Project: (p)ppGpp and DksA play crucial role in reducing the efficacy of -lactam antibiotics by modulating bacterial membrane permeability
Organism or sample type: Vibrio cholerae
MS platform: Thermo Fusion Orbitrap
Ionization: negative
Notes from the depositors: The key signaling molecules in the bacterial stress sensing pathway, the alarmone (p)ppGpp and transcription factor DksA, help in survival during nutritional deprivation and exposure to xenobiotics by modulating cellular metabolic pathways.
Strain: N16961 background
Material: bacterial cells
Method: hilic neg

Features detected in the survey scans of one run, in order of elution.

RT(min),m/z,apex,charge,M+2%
4.48,136.0403,5.3e3,-,-
4.48,370.8669,5.3e3,-,-
4.48,324.9138,5.2e3,-,-
4.51,349.1254,2.1e4,-,-
4.51,201.9679,1.8e4,-,-
4.51,355.1090,7.2e3,-,-
4.51,466.0120,6.0e3,-,-
4.51,326.1102,5.8e3,-,-
4.51,93.0092,5.7e3,-,-
4.51,183.1026,5.7e3,-,-
4.51,263.0887,5.6e3,-,-
4.51,277.0153,5.0e3,-,-
4.54,691.7189,1.2e4,-,-
4.54,749.6772,7.8e3,-,-
4.54,675.7445,7.1e3,-,-
4.54,561.8408,6.5e3,-,-
4.57,689.7215,1.4e4,-,-
4.57,106.0409,1.2e4,-,-
4.57,365.2465,8.3e3,-,-
4.57,693.7160,8.2e3,-,-
4.57,599.8152,8.0e3,-,-
4.57,488.0208,7.2e3,-,-
4.57,839.5835,7.2e3,-,-
4.57,142.0589,6.6e3,-,-
4.57,713.7005,5.2e3,-,-
4.60,354.1057,4.3e4,-,-
4.60,450.0073,1.9e4,-,-
4.60,262.0489,1.8e4,-,-
4.60,581.8093,1.4e4,-,-
4.60,415.9730,1.3e4,-,-
4.60,565.8353,7.2e3,-,-
4.60,282.0258,7.1e3,-,-
4.60,419.0128,6.9e3,-,-
4.60,679.0801,6.4e3,-,-
4.60,506.0932,5.9e3,-,-
4.60,494.9426,5.4e3,-,-
4.60,267.0917,5.1e3,-,-
4.63,503.8823,3.3e4,-,-
4.63,469.9207,2.5e4,-,-
4.63,300.0090,1.5e4,-,-
4.63,368.0440,1.2e4,-,-
4.63,342.0402,1.1e4,-,-
4.63,563.8382,1.0e4,-,-
4.63,613.7916,9.4e3,-,-
4.63,433.9443,9.2e3,-,-
4.63,100.0402,9.1e3,-,-
4.63,447.1635,8.0e3,-,-
4.63,655.7421,7.1e3,-,-
4.63,376.0199,6.9e3,-,-
4.63,515.9083,6.9e3,-,-
4.63,430.9531,6.5e3,-,-
4.63,198.0748,6.3e3,-,-
4.63,729.6746,6.2e3,-,-
4.63,471.9181,4.9e3,-,-
4.66,541.8564,2.4e4,-,-
4.66,217.1194,1.4e4,-,-
4.66,487.9083,1.3e4,-,-
4.66,577.8148,1.3e4,-,-
4.66,617.7864,1.2e4,-,-
4.66,673.7473,1.1e4,-,-
4.66,202.0721,1.0e4,-,-
4.66,539.1512,8.4e3,-,-
4.66,414.0881,7.7e3,-,-
4.66,687.7244,7.0e3,-,-
4.66,485.1194,6.5e3,-,-
4.66,360.0123,5.7e3,-,-
4.66,225.0618,5.1e3,-,-
4.66,619.7832,5.0e3,-,-
4.66,580.0257,4.9e3,-,-
4.69,266.0883,4.4e4,-,-
4.69,147.0450,2.9e4,-,-
4.69,351.1775,1.7e4,-,-
4.69,503.1746,1.2e4,-,-
4.69,491.9028,6.8e3,-,-
4.69,468.1376,6.7e3,-,-
4.69,513.9111,6.2e3,-,-
4.69,506.8829,6.2e3,-,-
4.69,121.0391,5.7e3,-,-
4.69,523.9399,5.5e3,-,-
4.69,727.6775,5.3e3,-,-
4.69,714.0445,4.7e3,-,-
4.72,283.0688,4.3e4,-,-
4.72,214.0488,3.3e4,-,-
4.72,413.9758,1.5e4,-,-
4.72,344.1829,1.4e4,-,-
4.72,451.1351,1.2e4,-,-
4.72,142.0508,1.1e4,-,-
4.72,257.0566,9.8e3,-,-
4.72,288.1565,7.5e3,-,-
4.75,258.0635,3.2e4,-,-
4.75,204.0199,2.9e4,-,-
4.75,131.0842,9.1e3,-,-
4.75,413.1793,8.5e3,-,-
4.75,539.9531,5.6e3,-,-
4.75,587.1584,5.5e3,-,-
4.78,228.0644,3.7e4,-,-
4.78,302.0069,1.2e4,-,-
4.78,188.0460,1.1e4,-,-
4.78,178.0370,7.5e3,-,-
4.78,453.9467,5.3e3,-,-
4.78,158.0821,5.2e3,-,-
4.78,118.0409,4.7e3,-,-
4.81,340.0431,3.1e4,-,-
4.81,274.0935,2.8e4,-,-
4.81,281.0364,2.7e4,-,-
4.81,303.0502,2.6e4,-,-
4.81,243.0624,2.3e4,-,-
4.81,135.0311,1.5e4,-,-
4.81,543.8535,1.5e4,-,-
4.81,539.8592,1.5e4,-,-
4.81,160.0614,8.5e3,-,-
4.81,492.9454,8.0e3,-,-
4.81,212.0905,7.9e3,-,-
4.81,359.0177,7.7e3,-,-
4.81,733.0443,7.1e3,-,-
4.81,462.1479,6.6e3,-,-
4.84,204.0336,1.6e4,-,-
4.84,143.0348,1.6e4,-,-
4.84,489.9056,1.3e4,-,-
4.84,788.9716,1.1e4,-,-
4.84,242.0520,1.0e4,-,-
4.84,284.0917,9.7e3,-,-
4.84,133.0153,9.5e3,-,-
4.84,154.0369,7.4e3,-,-
4.84,285.0921,6.0e3,-,-
4.84,637.7708,5.9e3,-,-
4.84,321.0554,5.7e3,-,-
4.84,659.1118,5.1e3,-,-
4.84,545.8509,4.9e3,-,-
4.87,429.9497,4.3e4,-,-
4.87,364.0877,2.9e4,-,-
4.87,751.0153,2.3e4,-,-
4.87,441.9759,1.3e4,-,-
4.87,786.9741,1.0e4,-,-
4.87,537.9556,9.2e3,-,-
4.87,169.8771,8.0e3,-,-
4.87,529.9242,7.8e3,-,-
4.87,623.1350,7.6e3,-,-
4.87,523.8850,6.4e3,-,-
4.87,438.0203,5.6e3,-,-
4.87,378.0169,5.5e3,-,-
4.87,826.9267,5.4e3,-,-
4.87,747.6801,4.6e3,-,-
4.90,603.1327,4.3e4,1,-
4.90,639.1090,3.9e4,1,39
4.90,439.9785,2.8e4,-,-
4.90,677.0648,2.5e4,1,38
4.90,350.0720,2.0e4,-,-
4.90,713.0416,1.7e4,-,-
4.90,715.0388,1.6e4,-,-
4.90,453.9942,1.4e4,-,-
4.90,625.1976,1.4e4,-,-
4.90,611.1819,1.3e4,-,-
4.90,218.0333,1.1e4,-,-
4.90,282.0287,9.5e3,-,-
4.90,750.9971,8.3e3,-,-
4.90,468.9272,7.6e3,-,-
4.90,448.0491,7.5e3,-,-
4.90,752.9948,7.4e3,-,-
4.90,424.0046,7.1e3,-,-
4.90,455.9915,7.0e3,-,-
4.90,527.9266,6.9e3,-,-
4.90,383.0361,6.4e3,-,-
4.90,771.0004,6.1e3,-,-
4.90,547.9843,6.1e3,-,-
4.90,661.0910,6.1e3,-,-
4.93,431.9469,3.4e4,-,-
4.93,464.0230,2.2e4,-,-
4.93,687.0937,1.2e4,-,-
4.93,342.1058,6.8e3,-,-
4.93,217.0370,6.1e3,-,-
4.93,701.1093,5.7e3,-,-
4.93,158.9117,4.9e3,-,-
4.96,150.0420,4.6e4,-,-
4.96,675.0857,4.6e4,-,-
4.96,677.0829,3.3e4,1,-
4.96,345.0802,2.7e4,-,-
4.96,749.0185,2.6e4,-,-
4.96,328.0900,2.3e4,-,-
4.96,395.9882,1.6e4,-,-
4.96,898.8816,1.2e4,1,90
4.96,753.0133,1.1e4,-,-
4.96,282.1438,9.3e3,-,-
4.96,525.8823,9.1e3,-,-
4.96,478.0386,8.0e3,-,-
4.96,466.9298,7.5e3,-,-
4.96,826.9460,7.1e3,-,-
4.96,108.0215,6.9e3,-,-
4.96,882.9072,5.8e3,-,-
4.99,505.8795,4.4e4,-,-
4.99,507.8768,1.9e4,-,-
4.99,579.8120,1.8e4,-,-
4.99,398.0956,1.7e4,-,-
4.99,449.9525,1.6e4,-,-
4.99,615.7891,1.6e4,-,-
4.99,451.9495,1.4e4,-,-
4.99,412.0911,1.3e4,-,-
4.99,824.9487,1.2e4,-,-
4.99,319.0584,1.2e4,-,-
4.99,822.9508,8.3e3,-,-
4.99,896.8832,7.3e3,-,-
4.99,765.6514,7.0e3,-,-
4.99,486.0236,6.7e3,-,-
4.99,227.0675,6.5e3,-,-
4.99,183.0775,6.1e3,-,-
4.99,154.8686,5.0e3,-,-
5.02,436.0514,1.2e4,-,-
5.02,261.8926,1.0e4,-,-
5.02,653.7447,9.4e3,-,-
5.02,472.0281,7.3e3,-,-
5.02,763.6540,7.1e3,-,-
5.02,155.0097,4.9e3,-,-
5.05,150.9803,1.0e4,-,-
5.05,157.8625,4.9e3,-,-
5.05,295.0672,4.7e3,-,-
5.08,188.9362,4.4e4,-,-
5.08,299.0110,1.7e4,-,-
5.08,190.9332,1.3e4,-,-
5.08,268.9707,6.8e3,-,-
5.08,300.7491,6.7e3,-,-
5.08,706.3543,6.7e3,-,-
5.08,127.0763,5.5e3,-,-
5.08,302.8222,5.4e3,-,-
5.11,336.0939,4.9e4,1,-
5.11,71.0137,4.7e4,-,-
5.11,231.0147,2.7e4,-,-
5.11,303.0503,2.2e4,-,-
5.11,262.8690,1.0e4,-,-
5.11,410.6242,9.4e3,-,-
5.11,140.9860,8.9e3,-,-
5.11,464.5878,8.8e3,-,-
5.11,198.9651,8.7e3,-,-
5.11,372.9436,8.5e3,-,-
5.11,118.0409,7.3e3,-,-
5.11,161.8423,7.3e3,-,-
5.11,320.7176,7.2e3,-,-
5.11,468.5827,6.5e3,-,-
5.11,266.7961,6.3e3,-,-
5.11,544.5127,5.3e3,-,-
5.11,672.4111,4.9e3,-,-
5.11,486.5542,4.9e3,-,-
5.11,628.4274,4.8e3,-,-
5.14,256.7672,3.1e4,-,-
5.14,330.6999,2.6e4,-,-
5.14,408.6269,1.6e4,-,-
5.14,314.7259,1.5e4,-,-
5.14,336.6915,1.5e4,-,-
5.14,146.0457,1.3e4,-,-
5.14,240.7933,9.5e3,-,-
5.14,554.4949,9.5e3,-,-
5.14,632.4222,8.7e3,-,-
5.14,690.3812,8.4e3,-,-
5.14,268.0770,8.0e3,-,-
5.14,264.8662,7.9e3,-,-
5.14,614.4508,7.5e3,-,-
5.14,616.4480,7.0e3,-,-
5.14,558.4893,7.0e3,-,-
5.14,213.8799,5.6e3,-,-
5.14,279.8395,5.1e3,-,-
5.14,686.3866,5.0e3,-,-
5.14,202.9604,4.6e3,-,-
5.17,316.7230,2.7e4,-,-
5.17,260.7615,2.5e4,-,-
5.17,172.9622,2.1e4,-,-
5.17,259.8163,2.0e4,-,-
5.17,275.8453,1.7e4,-,-
5.17,277.8424,1.6e4,-,-
5.17,406.6297,1.6e4,-,-
5.17,160.8436,1.4e4,-,-
5.17,158.8466,1.3e4,-,-
5.17,484.5567,1.2e4,-,-
5.17,300.8693,1.0e4,-,-
5.17,212.9808,9.7e3,-,-
5.17,688.3837,9.2e3,-,-
5.17,542.5153,8.5e3,-,-
5.17,390.6553,8.1e3,-,-
5.17,244.7875,7.5e3,-,-
5.17,166.8332,7.0e3,-,-
5.17,300.8249,6.8e3,-,-
5.17,376.7548,6.4e3,-,-
5.17,293.1146,6.2e3,-,-
5.17,394.6500,6.1e3,-,-
5.17,708.3517,6.1e3,-,-
5.17,674.4075,5.9e3,-,-
5.17,268.7933,5.7e3,-,-
5.17,179.8418,5.6e3,-,-
5.17,110.0358,5.2e3,-,-
5.17,618.4453,5.0e3,-,-
5.17,478.5650,4.9e3,-,-
5.20,153.8685,4.4e4,-,-
5.20,258.7643,4.1e4,-,-
5.20,334.6942,3.5e4,-,-
5.20,155.8655,3.2e4,-,-
5.20,220.9711,2.9e4,-,-
5.20,276.9886,2.8e4,-,-
5.20,318.7202,2.0e4,-,-
5.20,482.5595,1.9e4,-,-
5.20,215.0674,1.7e4,-,-
5.20,201.8020,1.5e4,-,-
5.20,480.5622,1.5e4,-,-
5.20,556.4921,1.3e4,-,-
5.20,466.5850,1.1e4,-,-
5.20,540.5176,1.1e4,-,-
5.20,96.9219,1.1e4,-,-
5.20,218.0670,1.1e4,-,-
5.20,630.4246,1.0e4,-,-
5.20,392.6528,9.9e3,-,-
5.20,222.9681,9.4e3,-,-
5.20,404.6324,8.5e3,-,-
5.20,692.3783,8.2e3,-,-
5.20,704.3573,8.1e3,-,-
5.20,262.7590,8.0e3,-,-
5.20,298.1774,7.8e3,-,-
5.20,168.8576,7.4e3,-,-
5.20,186.8286,7.1e3,-,-
5.20,219.8455,6.5e3,-,-
5.20,218.9598,6.2e3,-,-
5.20,226.8922,5.8e3,-,-
5.20,177.8447,5.7e3,-,-
5.20,448.6196,5.4e3,-,-
5.20,612.4542,5.0e3,-,-
5.20,634.4193,5.0e3,-,-
5.20,374.7573,4.9e3,-,-
5.20,764.3138,4.8e3,-,-
5.23,420.2507,1.0e4,-,-
5.23,146.9658,8.7e3,-,-
5.23,538.5218,7.1e3,-,-
5.23,121.9439,6.7e3,-,-
5.23,509.6630,6.3e3,-,-
5.23,208.9346,6.0e3,-,-
5.23,178.9429,5.7e3,-,-
5.23,144.0664,4.7e3,-,-
5.23,229.0299,4.6e3,-,-
5.26,227.1402,3.9e4,-,-
5.26,119.9468,2.4e4,-,-
5.26,247.0405,2.0e4,-,-
5.26,258.1461,1.8e4,-,-
5.26,209.0667,1.5e4,-,-
5.26,130.9573,1.1e4,-,-
5.26,360.1779,9.0e3,-,-
5.26,234.1582,7.9e3,-,-
5.26,213.1497,6.1e3,-,-
5.26,210.9316,5.9e3,-,-
5.26,113.0606,5.8e3,-,-
5.26,375.0702,5.6e3,-,-
5.26,194.9058,5.4e3,-,-
5.29,221.9764,3.2e4,-,-
5.29,206.0024,1.6e4,-,-
5.29,232.0052,1.4e4,-,-
5.29,188.9717,8.9e3,-,-
5.29,205.0830,8.6e3,-,-
5.29,388.6639,8.4e3,-,-
5.29,462.5964,6.0e3,-,-
5.29,167.0712,5.5e3,-,-
5.29,134.9255,4.8e3,-,-
5.29,359.7160,4.8e3,-,-
5.29,300.7541,4.7e3,-,-
5.29,670.4160,4.6e3,-,-
5.29,310.8982,4.6e3,-,-
5.32,232.9755,2.5e4,-,-
5.32,184.8314,2.2e4,-,-
5.32,227.0329,1.8e4,-,-
5.32,246.0209,1.5e4,-,-
5.32,223.9735,1.2e4,-,-
5.32,187.0098,1.2e4,-,-
5.32,311.0999,8.8e3,-,-
5.32,330.1231,7.9e3,-,-
5.32,168.9141,7.5e3,-,-
5.32,193.8155,7.5e3,-,-
5.32,230.0469,6.0e3,-,-
5.32,162.9398,5.4e3,-,-
5.32,219.8554,5.0e3,-,-
5.32,472.6065,4.9e3,-,-
5.32,374.6869,4.8e3,-,-
5.32,301.0792,4.6e3,-,-
5.32,370.6923,4.6e3,-,-
5.35,328.1074,3.4e4,-,-
5.35,91.0035,2.5e4,-,-
5.35,296.7598,5.6e3,-,-
5.35,119.0249,4.8e3,-,-
5.35,272.0625,4.7e3,-,-
5.37,923.0002,1.5e4,2,-
5.37,143.9155,1.2e4,-,-
5.37,282.8090,1.1e4,-,-
5.37,123.0279,7.1e3,-,-
5.37,888.9678,6.4e3,-,-
5.37,100.0038,5.3e3,-,-
5.37,285.2712,4.7e3,-,-
5.40,159.0774,4.0e4,-,-
5.40,203.0561,1.0e4,-,-
5.40,190.0370,1.0e4,-,-
5.40,190.0042,1.0e4,-,-
5.40,253.0930,7.7e3,-,-
5.40,324.9138,6.7e3,-,-
5.40,386.6665,6.4e3,-,-
5.40,261.9788,6.3e3,-,-
5.40,251.0774,6.3e3,-,-
5.40,300.9646,5.8e3,-,-
5.40,382.8864,5.3e3,-,-
5.40,220.9606,4.9e3,-,-
